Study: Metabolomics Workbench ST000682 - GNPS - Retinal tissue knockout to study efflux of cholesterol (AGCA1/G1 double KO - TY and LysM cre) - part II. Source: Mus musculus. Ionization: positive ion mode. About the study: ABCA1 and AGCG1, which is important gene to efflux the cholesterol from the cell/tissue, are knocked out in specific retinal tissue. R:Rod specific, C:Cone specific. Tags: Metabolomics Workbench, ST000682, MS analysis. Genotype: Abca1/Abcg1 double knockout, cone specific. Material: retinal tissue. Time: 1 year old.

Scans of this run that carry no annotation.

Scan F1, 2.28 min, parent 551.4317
#	M/Z	Relative intensity
1	313.206	72
2	487.279	488
3	534.289	52
4	546.354	999
5	551.432	117

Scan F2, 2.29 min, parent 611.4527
#	M/Z	Relative intensity
1	313.204	87
2	331.216	46
3	371.228	311
4	551.434	121
5	584.473	999

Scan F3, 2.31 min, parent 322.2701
#	M/Z	Relative intensity
1	149.024	999
2	311.117	55
3	311.152	67
4	311.257	972
5	311.294	66
6	322.271	343

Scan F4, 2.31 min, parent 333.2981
#	M/Z	Relative intensity
1	59.064	46
2	149.023	643
3	294.202	41
4	311.149	100
5	311.255	999
6	316.256	49
7	322.215	83
8	322.272	794

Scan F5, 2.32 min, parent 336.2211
#	M/Z	Relative intensity
1	149.022	287
2	151.104	50
3	260.189	59
4	302.240	49
5	305.269	43
6	311.258	999
7	313.206	181
8	322.232	51
9	322.266	388
10	322.299	44
11	331.212	84
12	333.175	70
13	333.276	117

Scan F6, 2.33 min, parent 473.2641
#	M/Z	Relative intensity
1	59.063	132
2	311.258	51
3	313.206	63
4	377.196	79
5	386.400	999
6	437.195	275
7	437.311	41
8	473.262	133

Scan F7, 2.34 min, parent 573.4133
#	M/Z	Relative intensity
1	133.086	49
2	177.112	49
3	327.202	462
4	523.425	87
5	524.371	222
6	540.446	999

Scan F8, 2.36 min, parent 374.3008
#	M/Z	Relative intensity
1	189.127	146
2	219.172	46
3	289.264	999
4	306.299	171
5	374.306	398

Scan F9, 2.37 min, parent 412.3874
#	M/Z	Relative intensity
1	59.052	46
2	59.063	236
3	133.064	53
4	175.133	195
5	177.135	61
6	189.129	168
7	203.122	61
8	219.179	60
9	289.184	67
10	289.264	971
11	306.199	62
12	306.276	71
13	306.300	147
14	325.293	59
15	339.306	58
16	345.287	51
17	352.320	66
18	357.166	52
19	357.291	79
20	357.301	89
21	374.220	137
22	374.240	51
23	374.307	999
24	376.321	84
25	394.372	55
26	395.255	115
27	395.280	79
28	412.390	346

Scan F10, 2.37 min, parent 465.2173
#	M/Z	Relative intensity
1	119.083	57
2	131.086	64
3	197.068	56
4	220.122	306
5	223.148	171
6	225.067	91
7	235.148	999
8	237.163	249
9	281.109	42
10	289.154	44
11	289.260	354
12	299.119	65
13	301.143	50
14	306.297	89
15	313.138	57
16	331.148	860
17	374.224	64
18	374.310	262
19	374.366	85
20	395.267	150
21	412.174	242
22	412.284	196
23	412.318	72
24	412.381	51
25	412.401	80

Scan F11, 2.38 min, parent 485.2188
#	M/Z	Relative intensity
1	59.062	60
2	220.126	375
3	223.053	108
4	223.151	196
5	235.148	999
6	237.164	168
7	241.064	44
8	271.209	63
9	281.111	55
10	289.266	194
11	299.119	76
12	306.199	46
13	313.132	79
14	331.144	731
15	374.304	158
16	376.320	41
17	395.258	57
18	395.273	42
19	412.178	119
20	412.290	112
21	412.378	61
22	429.157	219
23	465.218	167
24	465.284	90
25	465.324	157
26	465.352	107
27	465.394	42
28	485.223	683

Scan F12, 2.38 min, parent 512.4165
#	M/Z	Relative intensity
1	133.086	163
2	177.113	76
3	184.073	60
4	215.136	54
5	220.123	126
6	223.052	155
7	223.146	69
8	235.148	331
9	237.163	91
10	271.206	62
11	279.111	75
12	295.195	46
13	327.203	470
14	331.146	489
15	374.309	102
16	412.298	71
17	412.390	67
18	429.165	347
19	465.225	80
20	465.308	137
21	465.338	74
22	485.220	999
23	485.306	109
24	485.335	144
25	485.364	72
26	485.419	64
27	495.382	104
28	512.413	973

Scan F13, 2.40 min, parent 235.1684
#	M/Z	Relative intensity
1	57.072	119
2	143.116	52
3	143.155	704
4	149.025	999
5	163.064	67
6	179.102	68
7	179.113	82
8	205.097	87
9	205.163	87
10	220.127	142

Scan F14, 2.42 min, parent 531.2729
#	M/Z	Relative intensity
1	119.086	368
2	133.065	82
3	133.084	55
4	177.113	73
5	283.176	643
6	397.207	42
7	479.397	168
8	482.324	62
9	496.421	999
10	531.274	363

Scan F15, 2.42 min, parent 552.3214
#	M/Z	Relative intensity
1	88.114	45
2	283.176	135
3	479.395	75
4	496.420	415
5	531.271	234
6	545.402	999
7	552.321	89

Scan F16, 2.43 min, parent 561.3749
#	M/Z	Relative intensity
1	59.064	57
2	283.178	76
3	479.392	41
4	496.422	351
5	531.277	188
6	545.401	999
7	552.323	135
8	561.375	613

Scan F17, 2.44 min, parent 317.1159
#	M/Z	Relative intensity
1	149.022	664
2	163.071	104
3	205.088	241
4	214.155	53
5	239.145	130
6	256.204	67
7	256.264	999
8	293.000	41
9	313.136	114
10	313.166	64
11	313.236	48
12	317.112	564

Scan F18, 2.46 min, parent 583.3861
#	M/Z	Relative intensity
1	219.174	999
2	501.375	174
3	583.384	647

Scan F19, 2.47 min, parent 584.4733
#	M/Z	Relative intensity
1	219.174	999
2	220.177	502
3	584.470	142

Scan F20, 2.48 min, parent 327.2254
#	M/Z	Relative intensity
1	59.056	35
2	59.065	52
3	62.062	44
4	83.049	31
5	93.085	22
6	98.985	148
7	152.065	56
8	153.067	70
9	165.128	58
10	174.989	60
11	174.998	45
12	175.134	30
13	215.030	66
14	233.030	17
15	251.007	134
16	251.048	54
17	253.132	54
18	277.212	75
19	309.150	397
20	309.250	159
21	309.280	189
22	309.325	79
23	327.229	999

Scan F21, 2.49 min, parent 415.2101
#	M/Z	Relative intensity
1	119.087	199
2	149.024	184
3	327.227	77
4	357.299	206
5	375.312	61
6	391.289	46
7	413.270	159
8	413.324	999
9	415.207	89

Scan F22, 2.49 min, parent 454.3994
#	M/Z	Relative intensity
1	133.087	76
2	134.092	48
3	149.023	80
4	239.151	93
5	240.152	127
6	241.153	151
7	327.229	89
8	357.298	161
9	391.294	144
10	413.270	184
11	413.323	999
12	415.203	90
13	415.276	55
14	415.330	80
15	437.382	129
16	454.400	282

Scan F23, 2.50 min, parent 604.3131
#	M/Z	Relative intensity
1	133.085	68
2	177.113	80
3	239.148	50
4	240.150	48
5	241.154	51
6	327.204	330
7	357.300	62
8	413.271	70
9	413.323	348
10	437.377	48
11	454.397	97
12	523.416	183
13	540.447	999
14	604.310	825

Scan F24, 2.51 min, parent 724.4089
#	M/Z	Relative intensity
1	88.113	205
2	675.260	41
3	695.360	713
4	724.411	999

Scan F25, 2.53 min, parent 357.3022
#	M/Z	Relative intensity
1	57.075	69
2	147.119	62
3	149.024	745
4	151.097	84
5	157.099	93
6	161.130	102
7	169.104	59
8	171.114	112
9	175.150	68
10	185.156	62
11	187.149	70
12	189.167	63
13	191.071	95
14	199.150	97
15	209.084	74
16	209.138	66
17	213.169	142
18	227.181	52
19	265.211	74
20	269.155	131
21	269.185	56
22	269.227	999
23	283.186	96
24	283.267	135
25	327.209	62
26	333.300	142
27	345.251	170
28	357.298	211

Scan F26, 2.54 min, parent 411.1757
#	M/Z	Relative intensity
1	133.064	211
2	149.023	41
3	173.132	42
4	189.159	48
5	197.127	54
6	199.149	50
7	263.130	192
8	269.226	145
9	283.259	47
10	301.143	144
11	313.197	75
12	328.235	45
13	345.241	52
14	357.198	47
15	357.304	183
16	383.331	691
17	397.205	301
18	397.233	62
19	397.292	999
20	411.177	528

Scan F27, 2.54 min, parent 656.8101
#	M/Z	Relative intensity
1	457.350	999
2	473.324	212
3	525.181	41
4	581.242	223
5	583.247	143
6	637.305	710
7	639.309	486
8	640.318	77
9	654.329	116

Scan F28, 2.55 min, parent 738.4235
#	M/Z	Relative intensity
1	102.128	279
2	457.351	304
3	473.322	65
4	525.180	67
5	527.186	43
6	581.242	312
7	582.247	41
8	583.252	149
9	637.306	707
10	639.312	353
11	640.313	46
12	654.332	67
13	656.346	53
14	659.289	905
15	738.425	999

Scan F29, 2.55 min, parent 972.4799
#	M/Z	Relative intensity
1	581.242	122
2	637.304	999
3	638.311	177
4	654.331	401
5	655.336	64
6	659.288	41
7	738.421	84
8	972.479	98

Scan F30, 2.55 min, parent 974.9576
#	M/Z	Relative intensity
1	581.242	158
2	637.306	999
3	638.310	179
4	654.332	155
5	659.286	251
6	660.289	47
7	972.477	78
8	972.984	41
9	974.956	48
